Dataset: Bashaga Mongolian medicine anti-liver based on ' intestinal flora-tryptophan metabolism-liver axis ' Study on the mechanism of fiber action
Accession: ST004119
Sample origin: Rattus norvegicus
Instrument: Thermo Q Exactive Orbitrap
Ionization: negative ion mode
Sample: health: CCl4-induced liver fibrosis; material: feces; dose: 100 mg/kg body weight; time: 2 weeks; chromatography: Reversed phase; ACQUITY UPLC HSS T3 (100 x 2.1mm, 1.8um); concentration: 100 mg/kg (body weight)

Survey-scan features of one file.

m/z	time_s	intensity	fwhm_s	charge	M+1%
309.1014	205	5.7e5	9	-	-
331.1187	207	1.3e6	11	1	24
287.1862	209	5.2e6	9	1	15
243.1234	211	1.3e7	11	1	13
165.0182	211	5.5e6	13	1	9
229.1440	211	5.0e6	11	1	14
121.0282	211	1.6e6	17	1	8
195.0654	211	8.0e5	11	-	-
723.5017	213	1.8e6	11	1	43
487.2370	216	1.6e6	13	1	27
185.0269	216	1.2e6	9	-	-
144.0443	216	1.0e6	9	-	-
740.4918	216	8.3e5	11	1	42
363.2387	218	6.9e5	11	1	17
949.6692	218	6.3e5	9	1	52
257.1392	218	6.2e5	17	-	-
241.1077	220	5.0e6	8	1	13
209.0448	220	3.6e6	8	1	10
227.1283	220	3.5e6	11	1	13
445.1137	220	3.1e6	11	1	23
447.1297	220	1.5e6	13	1	20
243.1598	220	1.4e6	11	-	-
649.2873	220	1.4e6	15	1	39
401.0903	220	1.3e6	9	-	-
405.1194	220	1.1e6	13	1	19
333.0979	220	1.1e6	8	-	-
289.1654	220	1.1e6	17	-	-
307.0856	220	9.9e5	11	-	-
369.1123	220	9.5e5	8	-	-
301.0716	220	8.4e5	9	-	-
301.1654	222	3.5e7	11	1	16
593.3338	222	5.4e6	11	1	36
173.0809	222	3.3e6	9	-	-
285.1705	222	2.5e6	13	1	18
371.1278	222	1.7e6	11	1	18
381.1918	222	8.1e5	19	1	23
387.1083	224	1.4e7	10	1	21
403.1030	224	8.4e6	10	1	24
162.0549	224	4.7e6	10	1	7
383.1280	224	2.5e6	8	-	-
483.1294	224	1.4e6	17	1	24
471.2422	224	1.0e6	13	-	-
299.1497	224	8.7e5	13	-	-
385.1436	226	1.2e7	10	1	19
315.1236	226	7.0e6	10	1	18
395.1707	226	2.5e6	8	1	21
361.2230	226	2.0e6	23	1	19
359.2073	226	1.1e6	21	1	23
529.3381	226	8.3e5	25	1	29
225.1126	226	8.0e5	10	-	-
423.1692	226	7.9e5	21	1	22
375.1085	226	7.4e5	10	-	-
379.2124	226	7.4e5	28	1	22
412.1033	226	6.8e5	8	-	-
383.0770	226	6.5e5	8	-	-
363.1810	226	6.4e5	10	-	-
353.1271	226	6.4e5	13	-	-
287.1498	226	5.5e5	23	-	-
361.1291	228	7.2e6	8	1	20
337.0386	228	3.7e6	11	1	16
347.2436	228	2.3e6	13	1	20
659.2124	228	2.1e6	6	-	-
251.0592	228	1.6e6	6	-	-
405.1566	228	1.4e6	21	1	24
527.3223	228	9.6e5	23	1	38
321.1816	228	9.1e5	11	-	-
541.2078	228	8.5e5	13	1	30
351.1812	228	7.4e5	8	-	-
439.2697	228	6.0e5	23	-	-
363.1086	228	5.7e5	8	-	-
317.1056	228	5.5e5	15	-	-
285.1130	230	3.1e7	11	1	18
329.1029	230	2.5e7	13	1	20
129.0544	230	6.8e6	15	1	7
273.1706	230	3.7e6	11	1	15
343.2123	230	3.5e6	17	1	20
195.0654	230	2.4e6	11	-	-
241.1230	230	2.3e6	8	-	-
347.1135	230	1.6e6	15	1	22
171.0652	230	1.5e6	11	-	-
392.0984	230	1.4e6	11	1	30
265.0750	230	1.1e6	11	-	-
429.0278	230	9.8e5	8	-	-
351.0846	230	9.2e5	8	-	-
403.2335	230	9.1e5	19	1	21
245.1390	230	8.6e5	15	-	-
497.3119	230	8.0e5	21	1	25
437.2539	230	8.0e5	21	1	25
165.0546	230	7.9e5	8	-	-
555.1868	230	6.5e5	13	1	38
571.2184	230	6.1e5	15	1	39
351.1117	230	6.0e5	13	-	-
283.1549	230	5.8e5	32	-	-
383.2074	230	5.7e5	17	-	-
525.3065	230	5.6e5	23	1	29
551.3227	230	5.5e5	19	1	42
415.1794	230	5.4e5	15	-	-
357.0979	233	4.3e6	11	1	19
421.1516	233	1.0e6	13	1	23
491.2856	233	8.6e5	15	-	-
319.0676	233	7.4e5	6	-	-
313.1080	233	7.3e5	9	-	-
425.3021	233	7.1e5	11	-	-
385.2231	233	6.6e5	43	1	19
389.1240	235	1.8e7	11	1	21
187.0967	235	1.1e7	9	1	9
345.2279	235	3.4e6	17	1	20
391.1402	235	2.2e6	13	1	24
317.1966	235	1.7e6	11	1	18
492.2961	235	1.1e6	9	1	40
472.2447	235	9.6e5	11	-	-
271.1913	235	9.5e5	9	-	-
365.2330	235	8.8e5	11	-	-
411.2385	235	8.8e5	13	1	28
319.1217	235	8.8e5	13	-	-
501.2162	235	8.8e5	19	1	28
385.0927	235	7.3e5	11	-	-
881.3957	235	5.6e5	9	1	66
297.0765	237	2.0e6	9	-	-
419.1346	237	1.3e6	13	1	23
387.1488	237	1.0e6	17	1	17
319.1660	237	1.0e6	9	-	-
389.2545	237	9.4e5	23	1	25
601.2292	237	9.1e5	11	1	38
275.1862	237	7.7e5	11	-	-
449.1454	237	7.7e5	9	-	-
301.1080	237	6.8e5	11	-	-
339.1809	237	6.6e5	21	-	-
651.2912	237	6.4e5	11	1	28
359.1139	237	6.3e5	21	1	24
293.1065	237	6.1e5	13	-	-
381.2280	237	5.9e5	21	-	-
500.2970	237	5.8e5	15	-	-
481.3169	239	1.2e6	34	1	31
345.1343	239	8.6e5	11	-	-
349.2018	239	8.3e5	9	-	-
445.2262	239	7.9e5	15	-	-
303.2174	239	7.5e5	11	-	-
419.0807	239	6.9e5	13	-	-
271.1550	239	6.7e5	32	-	-
599.2132	239	6.0e5	13	1	41
361.1656	241	4.9e6	11	1	20
583.1817	241	4.2e6	15	1	32
447.1297	241	7.3e5	9	-	-
569.2026	241	6.5e5	15	1	37
467.0980	241	5.6e5	9	-	-
581.1663	241	5.4e5	13	-	-
393.1952	243	2.6e6	15	1	19
375.1448	243	1.5e6	13	1	24
355.1220	243	1.4e6	9	-	-
301.1443	243	1.3e6	9	1	19
387.2387	243	1.0e6	34	1	22
633.2929	243	8.2e5	13	1	34
537.3431	243	8.0e5	15	1	27
393.2760	243	7.4e5	9	-	-
479.3011	243	7.4e5	50	1	34
367.2122	243	7.4e5	47	1	20
199.0967	243	7.1e5	11	-	-
377.1242	243	5.4e5	13	-	-
421.2594	245	2.1e6	24	1	32
485.2213	245	1.7e6	13	1	28
385.1325	245	7.9e5	11	-	-
227.0919	245	5.8e5	9	-	-
363.1450	248	1.5e6	11	-	-
435.1658	248	1.0e6	9	-	-
467.2646	248	1.0e6	26	1	26
359.2703	248	7.7e5	11	-	-
427.3173	248	7.7e5	9	-	-
201.1125	250	1.1e7	11	1	10
673.2908	250	1.6e6	11	1	38
331.1186	250	1.0e6	9	-	-
607.3133	250	6.7e5	11	1	38
365.2330	252	2.1e6	13	1	24
363.2176	252	1.9e6	17	1	20
365.1966	252	1.7e6	11	1	24
567.2629	252	1.0e6	15	1	38
281.1392	252	8.3e5	11	-	-
585.2343	252	6.2e5	9	-	-
583.2942	254	6.5e5	15	-	-
519.3327	254	6.2e5	24	1	29
481.1138	256	1.9e6	11	1	24
373.2592	256	6.0e5	28	1	26
423.2749	258	1.3e7	11	1	25
469.2802	258	4.8e6	11	1	26
403.2697	258	1.1e6	9	1	24
403.2486	258	8.2e5	43	1	28
486.2706	258	7.2e5	11	1	37
345.2279	260	6.9e6	9	1	19
285.1130	260	2.3e6	11	1	17
489.3219	260	1.7e6	26	1	35
511.3272	260	1.6e6	17	1	36
349.2017	260	1.1e6	13	1	26
535.3271	260	9.9e5	15	1	33
379.2488	260	7.4e5	26	1	23
305.1868	263	2.7e6	9	1	17
137.0232	263	7.4e5	9	-	-
409.1898	265	3.9e6	26	1	21
391.1793	265	1.4e6	15	1	21
429.3328	265	6.2e5	9	-	-
327.2174	265	5.7e5	15	1	23
407.2799	267	4.5e7	11	1	26
331.2487	267	4.1e6	11	1	19
815.5667	267	2.3e6	9	1	52
475.2676	267	1.4e6	11	1	29
513.3431	267	9.6e5	26	-	-
443.2567	267	8.9e5	9	1	33
517.0981	267	7.1e5	9	-	-
419.2435	267	6.5e5	47	-	-
279.1598	267	6.4e5	9	-	-
555.2992	267	5.7e5	13	1	27
492.2574	267	5.6e5	9	-	-
503.3375	269	4.0e6	11	1	36
215.1281	269	1.3e6	7	-	-
367.2486	269	9.7e5	11	1	21
407.1742	271	2.4e6	13	1	23
197.8070	271	1.7e6	82	-	-
195.8100	271	1.5e6	80	-	-
497.3483	271	6.9e5	13	1	28
475.3059	271	6.3e5	13	1	35
329.2331	273	1.6e6	11	1	21
141.8668	273	1.4e6	28	-	-
583.2943	273	8.3e5	13	1	38
473.2905	273	5.7e5	35	1	27
365.2329	276	4.1e6	9	1	21
553.2836	276	1.3e6	20	1	34
357.0614	276	6.7e5	9	-	-
453.2855	278	7.9e6	11	1	26
581.2783	278	6.4e6	11	1	32
569.3147	278	2.4e6	11	1	30
517.3167	278	2.1e6	15	1	32
401.0874	278	2.0e6	9	1	23
301.2017	278	1.8e6	9	1	18
315.1236	278	1.2e6	9	1	23
227.1283	278	5.4e5	13	-	-
393.1951	280	5.7e6	11	1	20
465.3217	280	3.6e6	11	1	27
297.1129	280	3.3e6	11	1	18
360.1087	280	2.4e6	9	1	18
421.1866	280	1.6e6	9	1	24
357.1341	280	1.5e6	9	-	-
451.2699	280	1.4e6	39	1	26
420.1298	280	1.3e6	9	-	-
375.1816	280	1.2e6	11	1	25
323.1859	280	1.0e6	11	1	20
327.1235	280	7.0e5	6	-	-
491.1190	280	5.4e5	9	-	-
363.2175	282	4.5e6	9	1	20
501.3218	282	4.1e6	11	1	33
405.2643	282	3.2e6	41	1	27
487.3061	282	3.1e6	22	1	30
141.8668	282	1.6e6	13	-	-
473.3267	284	2.3e6	15	1	29
503.3011	284	1.1e6	13	1	33
291.1236	286	3.3e6	11	1	16
287.2225	286	1.4e6	9	1	17
565.2471	286	1.2e6	11	1	28
500.2974	286	9.0e5	11	1	28
553.3196	286	6.9e5	13	1	33
567.2989	289	2.1e6	13	1	37
229.1439	291	1.6e7	9	1	13
503.3375	291	1.3e7	9	1	33
331.2487	291	4.7e6	17	1	19
671.2749	291	2.1e6	11	1	36
225.1490	291	1.8e6	9	-	-
251.1260	291	5.8e5	9	-	-
526.3204	293	1.3e6	9	1	40
489.3219	295	2.9e6	11	1	31
257.0816	295	6.3e5	9	-	-
453.2855	297	4.4e6	11	1	28
375.1844	297	2.8e6	11	1	21
485.2905	297	1.2e6	9	1	29
471.3111	299	2.8e6	9	1	32
517.3166	299	1.8e6	9	1	35
327.2174	299	6.5e5	15	1	23
407.2799	302	6.5e6	13	1	25
521.3479	302	1.6e6	11	1	30
199.8041	302	7.5e5	85	-	-
420.2291	308	5.5e5	9	-	-
485.3269	310	8.3e5	11	1	36
385.2382	310	6.7e5	11	1	26
421.2592	313	4.0e6	9	1	27
214.8792	313	3.4e6	50	1	3
241.8984	313	3.1e6	37	1	2
195.9051	313	1.7e6	37	-	-
122.8928	313	1.6e6	50	1	3
168.8859	313	1.6e6	50	-	-
551.2680	313	1.5e6	15	1	31
499.3062	313	1.1e6	9	1	28
267.1599	313	8.1e5	9	-	-
579.2625	315	3.5e6	9	1	33
377.2000	315	1.2e6	13	1	21
484.3024	317	2.8e6	11	1	24
387.2538	317	1.6e6	11	1	28
433.2591	317	9.4e5	9	1	24
467.3125	317	7.6e5	9	-	-
421.3067	317	5.5e5	9	-	-
473.3267	319	5.9e6	13	1	30
221.0812	319	1.9e6	9	1	13
515.3007	321	1.2e7	11	1	34
593.3338	321	1.5e6	9	1	33
389.2695	321	9.8e5	13	-	-
487.3424	323	2.4e7	9	1	33
501.3217	323	1.5e7	9	1	30
329.2330	323	1.4e6	24	1	16
572.3199	323	6.6e5	15	1	31
555.3304	323	6.2e5	13	1	33
535.2366	323	6.0e5	9	-	-
359.2436	323	6.0e5	11	-	-
143.8639	328	1.3e6	65	-	-
293.1756	328	9.8e5	6	-	-
160.8408	328	8.5e5	89	-	-
193.0860	330	1.6e6	9	1	11
399.1839	330	6.5e5	13	1	22
465.3217	332	1.1e6	17	1	32
451.2697	332	8.4e5	13	1	35
503.2316	332	5.7e5	9	1	30
146.9647	334	2.7e6	26	-	-
498.2817	334	6.8e5	6	1	25
377.2000	339	1.6e6	15	1	23
545.2781	339	7.2e5	11	-	-
437.2902	341	1.6e8	8	1	28
391.2849	341	1.3e8	8	1	26
783.5763	341	8.7e7	8	1	51
539.3040	341	1.4e7	8	1	32
459.2723	341	7.7e6	8	1	28
537.2150	341	5.4e6	11	1	28
883.5011	341	5.3e6	8	1	59
567.2986	341	4.4e6	8	1	38
499.3059	341	3.1e6	11	1	35
805.5583	341	2.3e6	8	1	61
325.1838	341	2.1e6	11	1	25
453.2617	341	1.8e6	8	1	17
553.3198	341	1.8e6	8	1	30
926.4823	341	1.8e6	8	1	55
421.1896	341	1.7e6	8	-	-
493.2931	341	1.7e6	8	1	24
461.2909	341	1.6e6	8	1	30
165.0182	341	1.5e6	15	1	9
565.2833	341	1.4e6	24	1	34
596.3225	341	1.4e6	21	1	35
449.3268	341	1.4e6	17	1	30
487.3060	341	1.4e6	11	1	22
477.3216	341	1.1e6	19	1	27
551.3039	341	9.9e5	13	1	36
463.3062	341	9.8e5	26	1	32
423.2056	341	9.3e5	17	-	-
447.3113	341	7.9e5	21	-	-
445.2954	341	7.3e5	19	-	-
409.2960	341	7.2e5	11	-	-
555.2991	341	7.0e5	8	-	-
485.2903	341	6.5e5	19	1	48
493.3530	341	6.5e5	8	1	35
553.2844	341	6.4e5	8	-	-
126.9036	341	6.0e5	28	-	-
121.0281	341	6.0e5	19	-	-
509.3111	341	5.7e5	8	-	-
867.5305	341	5.4e5	8	-	-
315.2537	343	3.1e6	11	1	19
497.3479	343	1.1e6	15	1	42
799.5717	343	6.6e5	8	-	-
519.3321	343	6.5e5	17	1	44
359.1894	345	1.6e7	19	1	19
257.1754	345	1.5e6	8	-	-
381.1713	345	8.9e5	19	-	-
491.3010	345	7.0e5	11	1	31
593.3337	347	9.5e5	15	1	46
448.3057	347	7.0e5	6	-	-
471.3109	349	6.2e6	13	1	33
146.9647	349	2.4e6	47	-	-
486.3178	349	1.8e6	15	1	26
160.8408	349	1.2e6	26	-	-
162.8379	349	1.1e6	60	-	-
631.3257	349	8.8e5	9	1	39
593.1294	349	6.2e5	13	1	39
595.3492	351	4.5e7	9	1	37
537.2884	351	1.0e7	11	1	34
658.3447	351	4.9e6	9	1	38
617.3307	351	2.1e6	9	1	37
504.3688	351	7.7e5	11	1	33
680.3267	351	7.1e5	9	1	40
781.5610	351	7.1e5	9	1	73
495.3324	351	6.2e5	30	1	34
553.3198	353	1.5e6	13	1	32
407.2797	358	3.4e6	11	1	24
407.2104	358	7.9e5	15	1	25
435.2746	360	2.8e7	11	1	29
499.3060	360	2.1e7	11	1	33
389.2693	360	1.6e7	11	1	26
293.1756	360	4.3e6	11	1	19
457.2567	360	1.2e6	11	1	27
236.1048	360	1.0e6	9	1	13
779.5452	360	9.0e5	9	1	51
309.1704	360	6.9e5	11	-	-
452.2649	360	5.8e5	9	-	-
473.3268	362	3.1e6	9	1	30
449.3269	362	1.4e6	24	1	27
535.1995	362	8.1e5	13	1	27
487.3434	362	8.0e5	11	1	30
313.2381	366	2.3e6	11	1	16
387.2538	366	5.9e5	11	1	31
